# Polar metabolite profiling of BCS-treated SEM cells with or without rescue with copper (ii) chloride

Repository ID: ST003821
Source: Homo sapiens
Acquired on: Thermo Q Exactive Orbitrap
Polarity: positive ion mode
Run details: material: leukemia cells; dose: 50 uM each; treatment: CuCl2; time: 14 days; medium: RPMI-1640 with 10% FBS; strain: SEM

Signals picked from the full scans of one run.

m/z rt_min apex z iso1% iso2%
933.830 13.86 1.2e5 - - -
457.303 13.86 7.7e4 - - -
295.210 13.86 7.0e4 - - -
758.213 13.86 6.2e4 - - -
442.021 13.88 6.5e4 - - -
366.039 13.91 6.6e5 1 14 -
246.181 13.91 5.3e5 1 11 -
286.055 13.91 4.5e5 1 10 -
194.045 13.91 4.1e5 - - -
258.060 13.91 3.2e5 - - -
380.128 13.91 2.6e5 - - -
687.105 13.91 1.8e5 - - -
388.021 13.91 1.7e5 - - -
422.035 13.91 1.3e5 - - -
382.014 13.91 1.2e5 - - -
401.048 13.91 1.1e5 - - -
492.181 13.91 1.0e5 - - -
681.091 13.91 1.0e5 - - -
407.053 13.91 8.0e4 - - -
660.170 13.91 8.0e4 - - -
400.052 13.91 7.7e4 - - -
166.050 13.91 6.2e4 - - -
204.123 13.91 6.1e4 - - -
423.030 13.91 5.9e4 - - -
555.143 13.93 5.8e5 1 24 -
276.071 13.93 5.7e5 1 10 -
476.195 13.93 4.9e5 - - -
212.055 13.93 3.0e5 - - -
250.051 13.93 1.8e5 - - -
468.181 13.93 1.7e5 - - -
425.139 13.93 1.2e5 - - -
385.071 13.93 1.1e5 - - -
240.050 13.93 9.2e4 - - -
176.034 13.93 6.5e4 - - -
154.130 13.96 1.3e5 - - -
464.003 13.96 9.4e4 - - -
621.189 13.96 9.2e4 - - -
618.068 13.96 7.7e4 - - -
214.099 13.96 6.6e4 - - -
154.124 13.98 5.1e5 - - -
